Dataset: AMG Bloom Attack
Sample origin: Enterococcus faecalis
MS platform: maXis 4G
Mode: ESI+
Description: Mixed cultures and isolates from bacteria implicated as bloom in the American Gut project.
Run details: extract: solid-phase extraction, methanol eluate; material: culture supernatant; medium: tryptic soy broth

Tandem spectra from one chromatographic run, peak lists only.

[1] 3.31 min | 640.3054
mz = [360.1690,287.1315,326.1873,211.1303,412.1696,315.1237,192.0635,183.1365,263.1208,220.0575,154.1126,413.1733,229.1393,116.0611,288.1365,86.0882,361.1716,327.1884,525.2488,244.1130,202.0476,526.2422,155.1134,497.2562,230.0990,212.1373,245.0959,174.0553,158.1090,316.1372,193.0620,221.0608,245.1159,281.1694,217.1158,213.1087];
i = [100,78,78,72,66,63,45,34,33,33,33,28,23,23,18,16,16,16,14,13,11,10,10,9,8,8,8,8,7,7,7,7,7,7,7,6];

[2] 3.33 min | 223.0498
mz = [223.0485,208.9997,207.0238,190.9902,209.9983,167.0416,151.0148,210.9964,123.0817,129.0461,196.1187,198.9454,208.9250,180.9664,187.0379,199.9813,208.0218,221.1534,164.0964,101.0362,189.9895,194.9833,147.0791,211.1190,150.0966,175.9451,176.0970,178.0631,206.1150,110.9767,204.9316,211.8590,198.9766];
i = [100,88,50,46,32,12,10,10,9,9,9,9,9,9,9,9,9,9,8,8,8,8,7,7,7,7,7,7,6,6,5,5,4];

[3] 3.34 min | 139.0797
mz = [139.0790,121.0689,109.0705,96.0593,109.0543,96.0427,93.0406,91.0498,105.0379,122.0822,110.0584,122.9820,122.0312,122.8868];
i = [100,25,15,6,6,5,3,3,2,2,2,1,1,1];

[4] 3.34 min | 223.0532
mz = [223.0540,209.0040,207.0236,209.1070,190.9875,164.9865,137.0955,93.0297,161.0746,176.0575,192.0916,196.9651,167.1193,188.0548,210.1961,157.9181,162.9559,153.0414,136.0689,149.0033,166.0856,178.0789,185.0070,160.0359,146.0905,181.0748];
i = [100,81,71,56,51,47,44,43,43,43,42,40,39,39,39,35,33,32,31,31,28,28,28,26,25,15];

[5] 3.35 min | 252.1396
mz = [252.1419,130.0585,123.0863,131.0618,110.0637,181.0707,135.0839,195.1037,86.0903,128.0395,99.0536,145.0901,187.1158,149.1295,196.8619,182.0526,133.9638,173.1134,194.1214,148.0940,206.1134,234.0673,119.0764,158.0880,124.0486,205.1287,95.0542,125.1653];
i = [100,80,53,10,7,6,6,6,5,5,5,5,5,5,4,4,4,4,3,3,3,3,3,3,2,2,2,2];

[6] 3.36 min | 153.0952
mz = [153.0959,123.0873,135.0869,122.0821,136.0895,111.0804,100.0117,124.0951,113.9578,134.0555,95.0424,107.0526,85.0602,126.0882];
i = [100,45,41,18,13,10,9,7,7,7,6,6,4,4];

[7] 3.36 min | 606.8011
mz = [230.1072,136.0716,344.1700,337.2115,365.2080,155.0748,217.1246,583.3041,213.0827,231.1099,594.3101,154.1157,127.0834,120.0768,86.0937,472.2316,245.1211,342.1682,183.1422,195.1084,199.1013,281.1792,137.0715,345.1676,455.2513,229.1479,375.1787,102.0518,182.1075,252.1243,253.1827,227.0930,326.1573,119.0430,229.1112,368.2200];
i = [100,74,31,30,22,21,20,17,15,14,13,13,12,12,12,11,11,10,10,9,9,9,8,8,7,7,6,6,6,6,5,5,5,5,5,5];

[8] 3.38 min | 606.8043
mz = [230.1083,136.0726,344.1753,365.2121,217.1300,583.3142,155.0780,337.2178,154.1198,227.0973,183.1439,345.1738,195.1101,231.1097,120.0782,594.3077,182.1128,472.2350,86.0930,366.2141,213.0829,127.0847,342.1718,338.2149,455.2551,281.1801,584.3112,326.1625,581.3347,375.1847,555.3164,368.2307,229.1483,252.1275,101.0673,343.1745];
i = [100,60,43,31,21,19,19,18,17,17,14,13,12,11,10,10,10,10,10,9,9,9,9,8,8,8,7,7,6,6,6,6,6,5,5,5];

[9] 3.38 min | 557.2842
mz = [360.1842,295.1591,263.1343,296.1606,361.1837,555.7482,267.1637,233.1234,170.1142,120.0781,392.1979,264.1396,245.1104,116.0676,229.1436,294.1195,361.1513,98.0571,315.1550,362.1991,499.2148,407.2478,301.1922,360.2471,378.4631,416.2408,513.2074,301.1185,173.0805,126.0497,311.1869,227.0964,366.2333,472.1841,399.1999,159.0916];
i = [100,60,24,14,9,7,6,6,6,6,5,4,4,4,4,3,3,3,3,3,3,3,3,3,2,2,2,2,2,2,2,2,2,2,2,2];

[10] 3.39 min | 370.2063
mz = [273.1311,178.0588,301.1247,229.1516,206.0533,274.1326,183.1480,86.0948,302.1248,160.0480,211.1387,179.0627,188.0437,230.1572,132.0533,207.0604,184.0771,216.0582,275.1316,212.1393,133.0386,133.1033,217.0667,174.0464,161.0541,132.1003,276.1211,303.1197,154.0770,255.1163,129.0623,162.0519,156.0785,303.1454,183.1168,272.8591];
i = [100,64,61,60,49,18,16,15,11,11,10,6,6,6,5,4,3,3,3,2,2,2,2,2,2,2,2,2,2,2,2,2,2,1,1,1];

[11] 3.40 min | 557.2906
mz = [360.1876,295.1605,263.1378,361.1906,245.1156,296.1561,170.1180,555.7567,86.0965,337.1516,212.0895,395.1538,426.0954,167.1145,215.1295,217.0804,313.0848,538.0077,165.0636,306.2093,160.1008,228.0926,256.1632,147.0717,170.0947,138.1226,350.1404,421.1964,229.1538,284.1183,317.1677,367.1697,536.2784,159.0928,455.1792,555.2817];
i = [100,54,23,19,9,9,7,7,7,6,5,4,4,4,4,4,4,4,4,4,4,4,3,3,3,3,3,3,3,3,3,3,3,3,3,3];

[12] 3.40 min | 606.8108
mz = [230.1094,136.0722,365.2124,583.3172,154.1207,472.2424,337.2176,344.1802,229.1532,227.1005,231.1108,155.0810,137.0756,584.3149,170.0563,199.1076,342.1674,604.2882,183.1458,247.1286,86.0917,351.2052,245.1239,223.1411,399.1961,455.2622,215.1375,594.3122,120.0814,473.2337,252.1358,217.1283,368.2256,595.3168,185.0889,224.1452];
i = [100,63,32,22,20,19,18,18,16,16,16,15,14,13,13,11,11,11,11,11,11,10,9,9,9,9,8,8,8,8,7,7,7,7,7,7];

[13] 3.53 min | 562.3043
mz = [249.1580,221.1615,245.1245,344.1823,120.0771,342.1858,193.1684,227.1008,118.0836,295.1674,361.1948,171.1471,405.2112,360.1905,199.1120,314.1801,84.0408,455.2545,197.1232,296.1806,326.1675,312.1842,244.1316,253.1347,230.1094,256.1304,341.1997,250.1622,170.1184,539.2450,231.0717,199.1418,486.2548,435.8719,474.2024,75.0448];
i = [100,49,49,48,47,42,37,35,33,31,30,29,29,27,25,25,25,24,24,24,23,22,21,21,20,20,20,19,18,18,17,16,16,16,16,16];

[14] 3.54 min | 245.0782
mz = [120.0821,154.0734,245.0764,137.0686,168.9918,160.0159,185.0621,135.0874,198.2511,181.0965,202.1427,182.0800,146.0607,203.0283,183.0915,197.1317,202.2176,161.0668,225.1304,162.1127,187.0077,198.1501];
i = [100,64,63,30,27,24,24,24,22,21,20,19,18,18,18,18,17,16,16,15,15,13];

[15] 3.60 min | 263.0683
mz = [263.0681,137.0796,107.0493,241.1153,261.1271,86.0951,227.0533,97.0322,219.1248,121.0663,146.0670,218.1584,167.0631,246.1066,217.0802,225.1184,229.0493,165.0432,238.8714,120.0797,146.9934,145.1048,155.0804,165.0624,230.0941,130.0685,151.0414,155.0533,193.0733,237.0221,240.1217,91.0577,219.1907,261.1594,239.0331,257.0431];
i = [100,32,21,19,17,16,16,14,12,11,11,11,10,10,9,8,8,8,8,8,8,7,7,7,7,7,7,7,7,6,6,6,6,5,5,5];

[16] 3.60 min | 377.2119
mz = [120.0799,166.0864,287.1486,229.1557,315.1442,148.0763,192.0717,184.1319,242.0816,256.0980,364.6542,202.0646,220.0659,125.0659,263.1401,184.0843,258.1233,288.1516,365.1529,288.1212,365.6701,102.0539,180.0907,211.1477,355.1674,167.1182,341.2267,130.0909,107.0504,185.1278,273.1124,292.1747,356.1477,361.2643,234.0538,303.1365];
i = [100,63,59,53,46,45,24,24,22,20,19,18,17,16,15,13,11,11,10,10,10,10,9,9,9,9,8,8,8,8,8,8,8,8,7,7];

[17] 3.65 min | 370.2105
mz = [273.1324,229.1538,301.1304,184.0929,251.1016,86.0946,195.1113,209.1175,166.0878,185.1017,252.0998,206.0542,333.1919,247.1046,183.1498,331.0795,178.0803,211.1378,87.0519,153.0430,368.1546,125.1005,205.9606,363.2117,130.9969,327.1717,118.0880,134.0714,146.0331,170.1388,251.1461,313.0587,196.1095,241.0800,244.1375,251.0676];
i = [100,48,45,44,40,26,24,17,15,15,15,13,13,11,10,10,9,9,8,8,8,8,7,7,7,7,7,7,7,7,7,7,7,7,7,7];

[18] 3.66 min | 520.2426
mz = [520.2461,463.7000,464.2033,136.0764,249.1581,485.2434,86.0974,120.0796,415.1608,485.7427,162.0926,333.6536,464.7004,337.2359,255.0927,315.0729,498.4940,229.1504,358.1465,127.0868,496.2361,221.1647,383.2207,258.0952,363.6556,472.1949,358.6755,283.0596,421.1687,465.2076,250.1634,344.0912,314.1725,150.1261,242.0782,338.2383];
i = [100,36,28,12,10,7,7,5,4,3,3,3,3,3,3,3,3,2,2,2,2,2,2,2,2,2,2,2,2,2,2,2,2,2,2,2];

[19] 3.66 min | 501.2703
mz = [136.0751,229.1529,383.2329,137.0777,399.2057,245.1299,155.0814,86.0951,286.1740,116.0670,91.0521,217.1302,291.1783,184.1321,183.1514,384.2354,451.6985,127.0836,501.2777,230.1579,243.1106,313.0621,395.6837,249.1396,325.1893,194.0827,453.1993,120.0797,224.1245,244.1325,291.6778,344.2103,349.0631,369.1770,370.1826,485.2861];
i = [100,38,36,18,15,12,11,11,11,9,8,7,6,6,5,5,5,5,5,5,4,4,4,4,4,4,4,4,4,4,4,4,4,4,4,4];

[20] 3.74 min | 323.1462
mz = [323.1456,280.1851,251.1273,275.1211,317.1021,258.7937,146.0576,226.1256,259.0867,114.0647,274.2672,130.0478,163.0224,211.1431,127.1067,269.9675,254.7567,299.1014,171.0003,233.0715,120.0835,147.0784,166.0852,210.2223,281.1725,201.0047,225.9708,279.0606,321.0661,321.1477,131.9155,197.1086,218.1076,317.1636];
i = [100,14,6,4,3,2,2,2,2,2,2,2,2,2,2,2,2,2,2,2,1,1,1,1,1,1,1,1,1,1,1,1,1,1];

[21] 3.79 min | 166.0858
mz = [120.0784,166.0890,84.9594,122.0826,143.9946,137.1078,139.1277,149.1118,121.0872,133.0780,150.0829,132.0319,136.9110,125.0735,124.0930,153.0462,91.0555,95.0465,125.9858,131.0493,102.9653,107.0489,97.0739,149.0032,132.0659];
i = [100,65,33,29,15,14,13,13,12,11,11,9,9,8,8,8,7,6,6,6,6,6,5,5,4];

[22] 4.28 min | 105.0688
mz = [105.0675,79.0532,91.0186];
i = [100,18,6];

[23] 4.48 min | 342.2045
mz = [342.2073,250.1214,188.0798,147.9877,297.1175,301.0776,310.1875,285.1118,214.1282,284.0806,313.0901,113.0596,339.1407,207.0382,327.1407,110.0697,98.9837,120.0726,221.0860,285.2114,317.0207,318.0972,137.0711,297.1632,137.1304,197.1060,291.9984,298.0903,248.1250,281.0936,273.0570,320.0281,327.0717];
i = [100,12,10,7,7,7,7,6,6,6,6,6,6,5,5,5,5,4,4,4,4,4,4,4,4,4,4,4,4,3,3,3,3];

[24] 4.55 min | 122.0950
mz = [105.0696,106.0742,93.0453,79.0507];
i = [100,11,9,4];

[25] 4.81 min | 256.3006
mz = [256.2982,97.0966,234.1070,85.1001,212.0799,220.1452,214.1469,244.1294,143.0774,165.0131,195.1133,81.0688,241.1204,162.0792,233.9387,133.0638,197.1212,237.0427,220.0854];
i = [100,18,17,12,8,8,8,8,7,6,6,5,5,4,4,4,4,4,3];

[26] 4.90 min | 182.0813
mz = [182.0845,164.0679,138.0771,140.0699,155.1211,169.0631,153.1373,123.0566,136.1004,164.0322,97.0635,125.9773,154.1422,138.1194,163.0610,141.9596,149.0063];
i = [100,44,28,19,12,11,9,8,6,6,5,5,5,5,4,4,4];

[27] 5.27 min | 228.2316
mz = [228.2313,181.0961,125.0683,211.1077,86.0947,170.0551,116.1058,144.1330,215.0936,182.1452,217.0527,102.0904,181.9435,179.0827,182.1047,119.0826];
i = [100,38,17,17,17,6,6,6,6,5,4,4,4,4,4,3];

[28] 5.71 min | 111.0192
mz = [106.0146,97.0087,88.0044,89.0000,78.9996,98.0101,100.0101,109.0167];
i = [100,75,29,28,27,25,16,12];

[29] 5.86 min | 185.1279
mz = [185.1276,132.9682,107.9538,140.1086,156.1340,182.0897,143.9961,155.9703,162.0665,163.0418,169.1021,86.0982,84.0446,160.9704,161.9667,142.1559,130.9419,157.1146,157.1330,167.0802,115.9589,116.9451,163.0085,112.1132,143.9760,156.9902,168.9279];
i = [100,13,12,12,12,11,11,10,10,10,10,9,8,8,8,7,7,7,7,7,6,6,6,6,5,5,5];

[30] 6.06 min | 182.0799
mz = [182.0832,164.0725,141.0797,154.1446,111.0451,155.1071,123.0900,138.0670,153.1435,122.0369,154.0510,141.0506,165.0630,179.1075,156.0656,114.9578,125.0700,139.1193,140.9542];
i = [100,58,15,13,13,12,11,10,10,10,10,9,9,9,8,7,7,7,7];

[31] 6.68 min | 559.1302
mz = [559.1327,360.1955,227.0395,225.0440,223.0666,357.0815,226.0500,357.0562,136.0730,374.0939,286.9996,199.1525,156.0667,353.2644,355.0544,285.0760,416.3633,243.0737,284.0292,283.0646,516.1669,257.0456,361.8326,166.0857,265.0397,268.0020,269.9589,271.0582,286.0195,298.0844,301.0727,203.0562,219.1115,263.1334,300.0498,345.1431];
i = [100,10,6,5,5,5,5,4,4,3,3,3,3,3,3,3,3,3,3,2,2,2,2,2,2,2,2,2,2,2,2,2,2,2,2,2];

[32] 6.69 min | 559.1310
mz = [559.1310,373.0990,223.0650,357.0635,372.1081,225.0597,302.0617,355.0699,227.0355,356.0764,301.0565,225.0392,287.0149,167.0578,288.0001,299.0535,249.9914,224.0284,299.0735,239.1388,300.0932,524.4938,211.0062,360.1846,442.6503,224.0571,245.0406,130.0831,153.1353,211.1438,358.0645,118.0787,411.1284,301.2075,357.0196,240.9650];
i = [100,6,5,4,4,3,2,2,2,2,2,2,2,2,2,2,1,1,1,1,1,1,1,1,1,1,1,1,1,1,1,1,1,1,1,1];

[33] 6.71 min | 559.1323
mz = [559.1288,360.1893,230.1084,301.0556,264.2493,500.1197,227.0479,302.0598,162.9049,440.8480,279.0164,246.8201,312.7604,199.1127,254.1447,361.8832,543.4768,397.9160,230.0295,285.0673,327.1254,386.9373,245.0086,348.9560,364.0916,229.0183,425.2047,357.0684,472.9691,556.1675,270.9279,182.0031,263.1377];
i = [100,12,9,8,8,7,6,6,6,6,5,5,5,5,5,5,5,4,4,4,4,4,4,4,4,4,4,3,3,3,3,3,3];

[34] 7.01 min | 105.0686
mz = [105.0691,79.0503,103.0534,81.0320,77.0321];
i = [100,13,12,11,8];

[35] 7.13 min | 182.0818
mz = [182.0831,164.0712,127.1199,156.0651,111.0873,140.0683,165.0502,153.0971,165.1032,112.0935,147.0926,111.1105,136.0724,130.9185];
i = [100,25,20,13,13,11,11,10,10,9,9,8,8,5];

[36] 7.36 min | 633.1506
mz = [633.1530,373.1004,299.0600,285.0222,225.0422,371.0948,447.1142,270.9818,299.0818,357.0766,358.0693,301.0678,356.0763,283.0334,223.0608,247.0658,631.4354,226.9512,432.1014,221.8744,613.4298,300.0660,435.9680,436.8922,483.4122,191.9990,446.1350,540.1993,297.0891,516.9682,570.3479,228.0290,255.1483,289.1207,267.0190,448.1183];
i = [100,10,7,6,6,5,4,4,4,4,4,4,4,4,4,3,3,3,3,3,3,3,3,3,3,2,2,2,2,2,2,2,2,2,2,2];

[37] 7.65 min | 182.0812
mz = [182.0785,164.0684,135.0973,153.1331,161.9785,151.9852,165.1007,87.0637,109.0450,155.1308,150.0723,171.9774,163.0825,118.0373,122.0579,138.0549,155.1096,114.9514,123.1145];
i = [100,13,11,11,10,10,9,9,8,8,8,8,8,7,6,6,6,6,5];

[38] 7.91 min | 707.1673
mz = [707.1682,373.0955,225.0599,285.0107,447.1233,355.0691,371.0987,297.0923,357.0706,372.1010,431.0908,223.0612,301.0572,429.0860,446.1203,300.0657,356.0623,299.0625,445.1252,430.0858,298.0807,267.9979,227.0406,91.0533,432.0915,283.0385,374.0997,583.5581,224.0581,226.0420,282.0544,207.0409,281.0513,505.1012,699.9197,303.0178];
i = [100,7,5,5,4,4,4,4,4,4,4,4,3,3,3,2,2,2,2,2,2,2,2,2,2,2,2,2,1,1,1,1,1,1,1,1];

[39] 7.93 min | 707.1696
mz = [707.1678,285.0139,286.0158,227.0396,301.0627,371.1044,373.1038,266.9987,429.0883,448.1153,225.0597,299.0580,374.0533,703.8947,207.0275,388.0502,231.0819,282.0443,267.0628,703.5693,228.0246,284.8102,253.1439,287.0045,134.0138,524.5059,602.9012,224.0495,241.0882,285.8181,343.0180,505.0911,412.9460,496.9002,362.0403,418.9859];
i = [100,11,9,8,8,7,7,7,6,6,5,5,5,5,4,4,4,4,4,4,4,4,4,4,3,3,3,3,3,3,3,3,3,3,3,3];

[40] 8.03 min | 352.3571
mz = [352.3546,123.0563,116.1074,83.0704,293.2038,82.9453,113.1375,333.2787,209.1259,252.2492,158.1478,103.0608,130.0594,234.1011,350.3104];
i = [100,7,7,6,6,5,5,5,5,5,4,3,3,3,3];
